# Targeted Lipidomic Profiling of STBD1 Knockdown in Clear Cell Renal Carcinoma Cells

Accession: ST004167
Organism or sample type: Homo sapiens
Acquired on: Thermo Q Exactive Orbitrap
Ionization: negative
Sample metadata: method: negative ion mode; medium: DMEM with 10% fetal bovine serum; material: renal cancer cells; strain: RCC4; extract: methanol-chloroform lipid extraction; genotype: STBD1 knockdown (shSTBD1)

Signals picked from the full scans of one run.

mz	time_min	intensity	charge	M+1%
958.514	7.49	3.2e4	1	50
791.510	7.49	2.6e4	-	-
714.844	7.49	1.8e4	-	-
468.897	7.49	1.8e4	-	-
289.886	7.49	1.7e4	-	-
253.144	7.49	1.7e4	-	-
721.503	7.52	1.6e5	-	-
827.557	7.52	1.3e5	-	-
964.536	7.52	1.0e5	1	62
1032.524	7.52	7.5e4	1	48
957.507	7.52	3.2e4	-	-
734.478	7.52	2.6e4	-	-
789.490	7.52	2.4e4	-	-
1025.494	7.52	2.2e4	-	-
255.822	7.52	2.2e4	-	-
279.857	7.52	2.1e4	-	-
1022.490	7.52	2.0e4	-	-
640.839	7.52	1.8e4	-	-
333.938	7.52	1.6e4	-	-
900.576	7.55	5.3e4	1	72
863.506	7.55	2.9e4	-	-
248.986	7.55	2.6e4	-	-
795.519	7.58	1.5e5	1	56
686.477	7.58	6.5e4	-	-
1225.742	7.58	4.7e4	-	-
806.495	7.58	2.0e4	-	-
862.560	7.60	4.9e4	-	-
424.380	7.60	4.9e4	-	-
804.503	7.60	4.8e4	-	-
1090.477	7.60	1.8e4	-	-
315.833	7.60	1.6e4	-	-
960.519	7.63	1.3e5	1	61
784.514	7.63	1.0e5	1	40
1028.507	7.63	7.6e4	1	68
598.505	7.63	6.3e4	-	-
1189.755	7.63	6.2e4	1	65
229.874	7.63	5.0e4	-	-
882.504	7.63	4.3e4	-	-
1096.493	7.63	3.1e4	-	-
325.862	7.63	2.2e4	-	-
231.871	7.63	1.9e4	-	-
507.876	7.63	1.7e4	-	-
953.537	7.66	1.8e5	1	53
815.506	7.66	1.3e5	-	-
547.508	7.66	1.0e5	-	-
1021.524	7.66	8.7e4	-	-
883.493	7.66	6.9e4	1	59
537.478	7.66	6.6e4	-	-
1089.511	7.66	5.0e4	-	-
814.517	7.66	4.7e4	-	-
915.525	7.66	4.2e4	1	48
805.475	7.66	4.0e4	-	-
588.477	7.66	4.0e4	-	-
943.508	7.66	3.9e4	-	-
849.548	7.66	3.8e4	-	-
951.482	7.66	3.5e4	-	-
1157.500	7.66	3.5e4	-	-
687.480	7.66	3.3e4	-	-
950.490	7.66	3.1e4	-	-
765.528	7.66	2.9e4	-	-
1019.470	7.66	2.6e4	-	-
983.515	7.66	2.4e4	-	-
1164.484	7.66	2.1e4	-	-
228.960	7.66	1.5e4	-	-
1382.816	7.68	2.0e5	1	73
939.522	7.68	5.6e4	-	-
926.591	7.68	4.9e4	-	-
718.482	7.68	3.7e4	-	-
759.566	7.68	3.5e4	-	-
225.897	7.68	2.9e4	-	-
581.142	7.68	2.6e4	-	-
387.239	7.68	2.6e4	-	-
780.576	7.68	2.3e4	-	-
792.516	7.68	1.8e4	-	-
708.519	7.71	2.0e5	1	50
771.518	7.71	1.2e5	-	-
821.568	7.71	9.5e4	1	69
1191.768	7.71	4.1e4	-	-
1122.511	7.71	2.6e4	-	-
306.938	7.71	2.6e4	-	-
254.926	7.71	2.5e4	-	-
241.144	7.71	2.4e4	-	-
918.548	7.74	1.8e5	1	59
1109.695	7.74	9.2e4	1	75
986.535	7.74	9.0e4	1	50
786.537	7.74	7.5e4	-	-
936.519	7.74	6.7e4	1	52
1054.522	7.74	5.7e4	-	-
233.154	7.74	3.4e4	-	-
1205.750	7.74	3.2e4	-	-
840.532	7.74	3.2e4	-	-
283.170	7.74	2.7e4	-	-
976.506	7.74	2.7e4	-	-
430.927	7.74	2.3e4	-	-
377.273	7.74	1.6e4	-	-
655.421	7.77	2.1e5	1	47
915.599	7.77	2.0e5	1	64
1243.742	7.77	1.5e5	1	85
868.532	7.77	9.4e4	-	-
869.557	7.77	8.3e4	1	67
858.506	7.77	4.4e4	-	-
1004.505	7.77	3.5e4	-	-
299.259	7.77	3.5e4	-	-
211.134	7.77	2.6e4	-	-
222.878	7.77	2.4e4	-	-
257.139	7.77	1.8e4	-	-
909.509	7.79	1.8e5	1	46
969.610	7.79	8.9e4	-	-
848.550	7.79	7.3e4	-	-
977.496	7.79	6.0e4	1	82
220.147	7.79	4.6e4	-	-
1045.484	7.79	4.5e4	-	-
1271.765	7.79	4.4e4	-	-
229.920	7.79	2.9e4	-	-
213.149	7.79	2.3e4	-	-
239.129	7.79	2.2e4	-	-
1179.737	7.82	1.9e5	1	80
1022.663	7.82	1.9e5	1	57
1204.644	7.82	1.5e5	1	62
823.548	7.82	1.4e5	-	-
830.518	7.82	5.7e4	-	-
378.154	7.82	3.7e4	-	-
754.581	7.85	1.3e5	-	-
805.579	7.85	1.1e5	-	-
812.547	7.85	6.8e4	-	-
257.212	7.85	2.5e4	-	-
209.081	7.85	2.2e4	-	-
1482.099	7.88	1.5e5	1	60
1012.496	7.88	1.5e5	1	42
866.491	7.88	1.3e5	1	52
870.504	7.88	1.0e5	-	-
934.479	7.88	8.8e4	-	-
772.518	7.88	8.7e4	-	-
1505.082	7.88	7.0e4	-	-
1006.478	7.88	6.8e4	-	-
860.501	7.88	6.8e4	-	-
825.520	7.88	6.2e4	1	45
261.134	7.88	5.5e4	-	-
283.191	7.88	5.2e4	-	-
1002.467	7.88	5.2e4	-	-
869.496	7.88	4.8e4	-	-
922.512	7.88	4.4e4	-	-
233.103	7.88	4.2e4	-	-
239.949	7.88	3.8e4	-	-
311.223	7.88	3.6e4	-	-
247.119	7.88	3.2e4	-	-
859.535	7.90	2.0e5	-	-
844.524	7.90	1.7e5	-	-
807.528	7.90	1.5e5	-	-
840.469	7.90	1.3e5	-	-
798.536	7.90	1.1e5	-	-
804.479	7.90	1.1e5	-	-
491.341	7.90	1.0e5	-	-
938.491	7.90	8.7e4	1	55
839.464	7.90	8.3e4	-	-
1080.483	7.90	7.9e4	-	-
907.452	7.90	6.2e4	-	-
1410.260	7.90	6.0e4	-	-
733.502	7.90	4.7e4	-	-
255.822	7.90	4.6e4	-	-
241.180	7.90	3.5e4	-	-
243.196	7.90	2.9e4	-	-
873.462	7.90	2.8e4	-	-
211.097	7.90	2.4e4	-	-
212.910	7.90	2.0e4	-	-
752.544	7.93	2.0e5	-	-
894.548	7.93	1.0e5	1	66
962.535	7.93	4.4e4	-	-
295.228	7.93	2.4e4	-	-
596.490	7.96	1.1e5	-	-
811.527	7.96	9.5e4	-	-
215.092	7.96	2.9e4	-	-
586.461	7.98	9.5e4	1	40
856.531	7.98	5.6e4	-	-
797.532	7.98	5.3e4	-	-
734.533	7.98	5.2e4	-	-
843.525	7.98	4.9e4	-	-
217.865	7.98	2.4e4	-	-
898.482	8.01	1.5e5	1	70
680.487	8.01	8.5e4	-	-
1039.497	8.04	6.0e4	-	-
805.524	8.06	1.8e5	1	49
971.509	8.06	1.2e5	1	55
1019.515	8.06	1.1e5	1	76
873.512	8.06	1.1e5	-	-
1042.591	8.09	1.8e5	-	-
1518.121	8.09	1.6e5	-	-
764.555	8.09	1.2e5	-	-
1539.104	8.09	8.3e4	-	-
964.575	8.09	7.6e4	-	-
361.163	8.09	7.0e4	-	-
367.264	8.09	5.0e4	-	-
285.207	8.09	4.3e4	-	-
311.202	8.12	1.7e5	-	-
893.492	8.12	9.7e4	-	-
809.551	8.12	9.1e4	-	-
341.233	8.12	5.1e4	-	-
924.498	8.14	1.8e5	-	-
700.492	8.14	1.5e5	-	-
823.549	8.14	1.5e5	-	-
